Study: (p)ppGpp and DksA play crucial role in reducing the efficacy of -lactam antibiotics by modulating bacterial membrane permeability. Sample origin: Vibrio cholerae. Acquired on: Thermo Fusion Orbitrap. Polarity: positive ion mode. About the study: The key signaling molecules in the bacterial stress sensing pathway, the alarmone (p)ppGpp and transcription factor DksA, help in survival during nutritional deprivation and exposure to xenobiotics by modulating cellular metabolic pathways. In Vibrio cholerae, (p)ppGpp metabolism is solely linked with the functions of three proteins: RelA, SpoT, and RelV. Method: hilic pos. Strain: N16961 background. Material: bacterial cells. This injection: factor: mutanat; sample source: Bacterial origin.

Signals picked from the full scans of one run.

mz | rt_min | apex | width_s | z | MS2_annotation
691.397 | 1.02 | 1.3e6 | 7 | 1 |
548.301 | 1.02 | 6.0e5 | 5 | - |
719.428 | 1.02 | 3.1e5 | 7 | 1 |
531.274 | 1.02 | 2.8e5 | 5 | - |
642.437 | 1.02 | 2.4e5 | 7 | - | C38H60NO7+
653.441 | 1.02 | 2.1e5 | 7 | - |
724.966 | 1.02 | 1.7e5 | 5 | - |
578.040 | 1.02 | 1.2e5 | 7 | 3 |
866.555 | 1.02 | 9.4e4 | 7 | 1 |
434.032 | 1.02 | 7.2e4 | 7 | - |
502.316 | 1.05 | 1.8e6 | 5 | 1 | C29H44NO6+
485.290 | 1.05 | 5.7e5 | 5 | 1 | C29H41O6+
315.253 | 1.05 | 4.6e5 | 5 | - | Dibutyl sebacate, C18H34O4 [M+H]+
483.647 | 1.05 | 1.4e5 | 7 | - |
583.377 | 1.05 | 1.2e5 | 7 | 2 |
540.028 | 1.05 | 8.2e4 | 7 | 3 |
393.286 | 1.08 | 4.0e7 | 9 | 1 |
376.260 | 1.08 | 8.0e6 | 9 | 1 | C21H34N3O3+
414.215 | 1.08 | 4.2e6 | 9 | - |
768.537 | 1.08 | 2.3e6 | 9 | 1 |
434.312 | 1.08 | 1.2e6 | 9 | - | C23H40N5O3+
452.394 | 1.08 | 5.3e5 | 14 | - |
398.241 | 1.08 | 4.1e5 | 5 | 1 |
421.317 | 1.08 | 3.8e5 | 11 | 1 |
408.368 | 1.08 | 3.2e5 | 9 | - |
752.515 | 1.08 | 1.8e5 | 5 | - |
364.342 | 1.08 | 1.8e5 | 11 | - |
392.255 | 1.08 | 1.4e5 | 7 | - |
336.311 | 1.08 | 1.4e5 | 7 | 1 |
409.281 | 1.08 | 1.0e5 | 7 | - |
449.349 | 1.08 | 1.0e5 | 9 | - |
445.636 | 1.08 | 9.3e4 | 9 | 3 |
328.321 | 1.08 | 7.5e4 | 9 | - |
453.167 | 1.11 | 1.6e7 | 11 | 1 |
119.085 | 1.11 | 1.4e6 | 7 | 1 |
789.467 | 1.11 | 1.1e6 | 9 | - |
437.193 | 1.11 | 6.9e5 | 9 | 1 |
397.201 | 1.11 | 6.4e5 | 9 | 1 | C24H29O5+
540.447 | 1.11 | 5.8e5 | 9 | 1 |
496.420 | 1.11 | 5.6e5 | 9 | 1 |
584.473 | 1.11 | 5.4e5 | 7 | - |
828.419 | 1.11 | 5.4e5 | 7 | - |
468.389 | 1.11 | 4.7e5 | 9 | - |
424.363 | 1.11 | 4.3e5 | 9 | - |
628.499 | 1.11 | 4.2e5 | 7 | 1 | C32H70NO10+
380.337 | 1.11 | 2.7e5 | 9 | 1 |
561.376 | 1.11 | 2.1e5 | 9 | - |
517.350 | 1.11 | 2.0e5 | 9 | 1 |
489.318 | 1.11 | 1.7e5 | 7 | - |
445.293 | 1.11 | 1.3e5 | 9 | - |
773.493 | 1.11 | 1.2e5 | 11 | 1 |
482.405 | 1.11 | 1.1e5 | 9 | - |
372.347 | 1.11 | 1.1e5 | 7 | - |
533.345 | 1.11 | 1.0e5 | 12 | - |
446.253 | 1.11 | 8.1e4 | 9 | - |
107.086 | 1.11 | 7.7e4 | 7 | - |
432.238 | 1.14 | 7.7e7 | 9 | 1 |
415.212 | 1.14 | 4.8e7 | 9 | 1 |
846.441 | 1.14 | 9.3e6 | 5 | 1 |
867.370 | 1.14 | 4.1e6 | 7 | 1 |
281.139 | 1.14 | 1.2e6 | 9 | 1 | C15H21O5+
295.118 | 1.14 | 7.1e5 | 7 | 1 | C15H19O6+
135.080 | 1.14 | 4.1e5 | 7 | - | C9H11O+
512.415 | 1.14 | 3.8e5 | 12 | - |
556.442 | 1.14 | 3.5e5 | 7 | - |
672.526 | 1.14 | 2.8e5 | 7 | - |
600.468 | 1.14 | 2.7e5 | 7 | - | C30H66NO10+
716.552 | 1.14 | 2.4e5 | 7 | 1 |
644.494 | 1.14 | 2.0e5 | 9 | - |
760.578 | 1.14 | 1.7e5 | 9 | - |
298.274 | 1.14 | 1.3e5 | 9 | - |
300.290 | 1.14 | 1.3e5 | 9 | - |
688.520 | 1.14 | 1.3e5 | 7 | - |
429.860 | 1.14 | 1.2e5 | 9 | - |
434.636 | 1.14 | 1.1e5 | 9 | - |
344.316 | 1.14 | 1.1e5 | 9 | - |
686.462 | 1.14 | 7.8e4 | 9 | - |
732.547 | 1.14 | 7.3e4 | 7 | - |
460.269 | 1.16 | 1.5e6 | 11 | 1 | C26H38NO6+
432.350 | 1.16 | 9.9e5 | 5 | - |
432.131 | 1.16 | 9.6e5 | 7 | - |
272.259 | 1.16 | 3.4e5 | 7 | - | C16H34NO2+
453.288 | 1.16 | 2.8e5 | 7 | - |
431.712 | 1.16 | 1.9e5 | 5 | - |
432.761 | 1.16 | 1.8e5 | 5 | - |
526.361 | 1.16 | 1.6e5 | 9 | 2 |
488.300 | 1.16 | 1.6e5 | 11 | 1 |
431.207 | 1.16 | 1.3e5 | 11 | - |
473.265 | 1.19 | 4.9e6 | 12 | 1 |
244.227 | 1.19 | 1.0e5 | 9 | - |
448.233 | 1.19 | 9.4e4 | 9 | - |
316.285 | 1.19 | 8.2e4 | 12 | - |
506.275 | 1.19 | 7.4e4 | 7 | - |
384.772 | 1.22 | 7.8e5 | 9 | 2 |
467.277 | 1.22 | 2.8e5 | 5 | - |
483.272 | 1.22 | 2.0e5 | 5 | - | C22H43O9P [M+H]+
316.212 | 1.25 | 9.6e5 | 7 | 1 | C16H30NO5+
501.353 | 1.25 | 1.8e5 | 7 | - |
112.896 | 1.25 | 1.4e5 | 7 | - |
406.785 | 1.25 | 8.4e4 | 7 | 2 |
